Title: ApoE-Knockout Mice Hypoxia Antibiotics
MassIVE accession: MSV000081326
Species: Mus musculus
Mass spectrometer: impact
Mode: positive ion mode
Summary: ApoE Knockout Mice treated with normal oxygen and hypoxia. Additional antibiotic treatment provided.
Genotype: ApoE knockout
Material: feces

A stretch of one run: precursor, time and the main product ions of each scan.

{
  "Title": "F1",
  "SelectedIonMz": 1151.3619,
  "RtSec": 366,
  "peaks": [[86.0956, 7], [146.9821, 12], [184.0727, 100], [185.0763, 11], [222.0757, 4], [239.2237, 5], [329.8463, 4], [414.9692, 4], [577.5200, 6], [599.5015, 10], [601.4869, 4], [707.4493, 6], [723.4912, 20], [724.4894, 9], [725.4987, 5], [756.5393, 5], [757.5646, 4], [760.5817, 15], [761.5861, 9], [762.5888, 5], [763.6151, 6], [780.5522, 5], [781.5610, 6], [782.5695, 35], [783.5709, 20], [784.5712, 8], [1066.8488, 5]]
}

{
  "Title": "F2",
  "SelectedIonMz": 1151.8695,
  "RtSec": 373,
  "peaks": [[146.9816, 20], [147.9861, 5], [164.9907, 11], [184.0733, 100], [185.0786, 12], [239.2392, 5], [599.5011, 12], [600.5153, 4], [723.4943, 15], [724.4445, 7], [724.4974, 8], [756.5471, 5], [758.5526, 8], [760.4943, 4], [760.5831, 32], [761.5872, 8], [782.5627, 44], [783.5683, 20], [784.5797, 5], [785.5949, 5], [804.5660, 4], [809.5785, 4]]
}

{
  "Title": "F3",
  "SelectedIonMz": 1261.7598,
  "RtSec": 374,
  "peaks": [[144.0663, 7], [168.0666, 5], [186.0757, 39], [204.0863, 67], [205.0862, 5], [366.1390, 100], [367.1422, 16], [554.5170, 4], [572.5236, 7], [573.5272, 4]]
}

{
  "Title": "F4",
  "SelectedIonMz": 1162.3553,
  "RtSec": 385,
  "peaks": [[86.0957, 7], [146.9807, 18], [164.9919, 8], [184.0732, 100], [185.0751, 11], [186.0804, 6], [198.0896, 6], [577.5170, 11], [599.4938, 17], [600.5135, 9], [723.4905, 41], [724.4850, 12], [745.4669, 8], [754.5447, 11], [756.5381, 8], [757.5543, 7], [760.5857, 17], [761.5980, 9], [780.5535, 9], [782.5683, 52], [783.5720, 34], [784.5633, 12], [785.5726, 8], [804.4426, 7], [804.5470, 21], [805.5487, 7], [806.5666, 8], [830.5691, 8]]
}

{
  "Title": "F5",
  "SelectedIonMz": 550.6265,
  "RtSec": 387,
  "peaks": [[165.0884, 4], [177.1008, 6], [184.0716, 6], [239.2386, 5], [264.2071, 7], [278.2866, 6], [280.2957, 6], [281.0497, 6], [298.3523, 10], [299.3525, 8], [325.1366, 6], [348.9882, 6], [376.3751, 5], [429.3062, 5], [441.3752, 6], [513.4924, 6], [548.3378, 5], [548.3833, 8], [550.6256, 100]]
}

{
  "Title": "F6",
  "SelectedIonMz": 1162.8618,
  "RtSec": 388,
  "peaks": [[125.0002, 5], [146.9823, 17], [164.9916, 7], [184.0737, 100], [185.0777, 12], [577.5216, 11], [599.5047, 8], [600.5062, 11], [621.4832, 4], [723.4956, 11], [724.5101, 5], [747.4995, 5], [754.5423, 6], [755.5309, 5], [756.5331, 5], [760.5807, 7], [761.5892, 4], [780.5483, 8], [782.5636, 41], [783.4470, 4], [783.5690, 17], [784.5638, 9], [804.5509, 9], [805.5504, 10], [808.5848, 4], [828.5651, 4]]
}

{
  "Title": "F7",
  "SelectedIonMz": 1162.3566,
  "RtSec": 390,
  "peaks": [[146.9817, 27], [164.9961, 6], [184.0730, 100], [185.0780, 10], [571.4635, 6], [577.5177, 11], [599.5031, 22], [600.5042, 10], [621.4872, 10], [622.4609, 8], [695.4540, 8], [723.4986, 24], [745.4714, 9], [746.4839, 7], [747.4985, 8], [754.5305, 13], [755.5381, 7], [760.5812, 13], [761.5853, 7], [780.5609, 8], [782.4116, 7], [782.5637, 55], [783.5679, 18], [784.5154, 5], [784.5765, 10], [804.5519, 18], [805.5524, 22], [808.5724, 9]]
}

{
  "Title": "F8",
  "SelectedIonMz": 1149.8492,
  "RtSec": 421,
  "peaks": [[146.9804, 14], [164.9908, 4], [184.0726, 100], [185.0751, 7], [598.4902, 4], [721.4813, 10], [722.4816, 5], [723.4875, 6], [754.5341, 4], [758.5637, 15], [759.5765, 5], [760.5812, 8], [761.5873, 4], [780.5511, 18], [781.5511, 6], [782.5660, 18], [783.5726, 10]]
}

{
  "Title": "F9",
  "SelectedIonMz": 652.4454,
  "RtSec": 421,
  "peaks": [[184.0745, 8], [218.1541, 100], [219.1574, 16], [435.2210, 6], [435.3004, 97], [436.3071, 22]]
}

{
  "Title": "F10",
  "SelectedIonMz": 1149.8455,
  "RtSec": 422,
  "peaks": [[146.9817, 13], [184.0730, 100], [185.0789, 13], [597.4849, 9], [598.4860, 6], [599.4990, 5], [600.5052, 8], [721.4815, 10], [722.4786, 6], [723.4974, 7], [754.5423, 6], [758.5704, 22], [759.5696, 7], [760.5241, 5], [760.5865, 12], [761.5900, 6], [780.5539, 18], [781.5530, 16], [782.5649, 21], [783.5662, 14]]
}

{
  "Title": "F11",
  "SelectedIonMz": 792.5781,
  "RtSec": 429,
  "peaks": [[104.1090, 6], [146.9812, 14], [184.0735, 100], [185.0748, 13], [186.0834, 6], [282.2757, 10], [283.2783, 5], [300.2877, 4], [370.3332, 5], [592.5721, 5], [598.4915, 5], [609.4923, 4], [610.5751, 12], [611.4694, 5], [611.5114, 4], [629.5880, 5]]
}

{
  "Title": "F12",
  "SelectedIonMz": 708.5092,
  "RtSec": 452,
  "peaks": [[98.9814, 5], [141.1749, 5], [158.1231, 5], [177.1114, 5], [184.0734, 100], [185.0767, 12], [186.0790, 8], [273.1900, 6], [363.1122, 5], [439.2019, 23], [495.0513, 5], [495.1842, 7], [495.2637, 70], [496.2195, 6], [496.2671, 20], [551.2128, 6], [551.3307, 70], [552.3314, 15], [553.3366, 5], [607.3900, 40], [608.3957, 35], [609.4003, 16], [616.8878, 5], [663.4559, 31], [664.4510, 20], [665.4380, 6], [680.9267, 6], [706.5608, 6]]
}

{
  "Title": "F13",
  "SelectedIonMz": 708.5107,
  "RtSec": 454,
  "peaks": [[99.0793, 5], [120.9656, 5], [137.1323, 5], [145.0988, 6], [184.0733, 100], [185.0817, 6], [300.2043, 5], [312.1872, 5], [382.2361, 4], [439.2033, 11], [440.2087, 5], [441.9697, 5], [469.2683, 4], [495.2061, 13], [495.2654, 56], [496.2650, 16], [497.2675, 4], [525.8308, 4], [543.4423, 4], [551.3282, 44], [552.3276, 19], [553.3533, 6], [607.3882, 57], [608.3864, 8], [609.4014, 7], [663.4517, 27], [664.4519, 11], [706.1404, 5]]
}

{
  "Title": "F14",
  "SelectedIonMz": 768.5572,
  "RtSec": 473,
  "peaks": [[124.9974, 4], [146.9813, 20], [164.0090, 6], [184.0732, 100], [185.0750, 12], [186.0795, 4], [269.9349, 4], [341.3124, 6], [585.4832, 4], [597.4774, 11], [707.4703, 6], [708.4553, 4], [766.5403, 4]]
}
